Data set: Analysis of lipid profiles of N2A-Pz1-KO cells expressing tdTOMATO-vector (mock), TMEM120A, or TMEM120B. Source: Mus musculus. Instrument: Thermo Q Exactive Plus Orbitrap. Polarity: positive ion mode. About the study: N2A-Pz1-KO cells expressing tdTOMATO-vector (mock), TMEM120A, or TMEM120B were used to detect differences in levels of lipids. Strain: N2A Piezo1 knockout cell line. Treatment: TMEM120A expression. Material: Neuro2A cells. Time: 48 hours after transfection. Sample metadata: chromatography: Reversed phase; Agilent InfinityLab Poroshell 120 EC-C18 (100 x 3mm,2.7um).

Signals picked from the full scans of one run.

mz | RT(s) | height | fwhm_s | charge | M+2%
934.709 | 860 | 1.7e5 | 8 | - | -
793.118 | 860 | 1.5e5 | 8 | - | -
550.628 | 860 | 1.2e5 | 16 | - | -
742.538 | 860 | 1.1e5 | 10 | - | -
353.174 | 860 | 8.7e4 | 7 | - | -
1000.756 | 860 | 8.6e4 | 9 | - | -
635.543 | 861 | 3.4e5 | 9 | - | -
495.524 | 861 | 2.3e5 | 11 | - | -
861.740 | 861 | 1.4e5 | 9 | 1 | -
708.580 | 861 | 1.4e5 | 7 | - | -
589.418 | 861 | 1.3e5 | 7 | - | -
697.616 | 861 | 1.1e5 | 13 | - | -
588.557 | 861 | 1.0e5 | 9 | - | -
906.355 | 861 | 1.0e5 | 3 | - | -
572.524 | 861 | 3.3e5 | 12 | 1 | -
875.756 | 861 | 1.9e5 | 13 | - | -
718.597 | 861 | 1.5e5 | 6 | - | -
624.420 | 861 | 1.5e5 | 7 | - | -
896.634 | 861 | 1.5e5 | 16 | - | -
832.688 | 861 | 1.4e5 | 10 | 1 | -
808.604 | 861 | 1.2e5 | 6 | - | -
316.320 | 861 | 1.2e5 | 11 | - | -
682.502 | 861 | 1.2e5 | 8 | - | -
596.644 | 861 | 8.4e4 | 7 | - | -
785.668 | 862 | 4.6e5 | 13 | 1 | -
844.644 | 862 | 3.3e5 | 17 | - | -
684.555 | 862 | 2.3e5 | 7 | - | -
694.597 | 862 | 1.3e5 | 9 | - | -
599.543 | 862 | 2.3e5 | 12 | - | -
666.686 | 862 | 1.4e5 | 10 | - | -
852.694 | 863 | 2.5e5 | 11 | - | -
793.640 | 863 | 2.0e5 | 14 | - | -
806.604 | 863 | 1.3e5 | 15 | - | -
872.670 | 863 | 8.7e4 | 5 | - | -
809.649 | 863 | 3.1e5 | 16 | - | -
612.564 | 863 | 2.8e5 | 9 | - | -
837.671 | 863 | 1.3e5 | 12 | - | -
553.566 | 863 | 1.1e5 | 13 | - | -
824.651 | 864 | 7.4e5 | 15 | 1 | -
646.561 | 864 | 3.6e5 | 18 | - | -
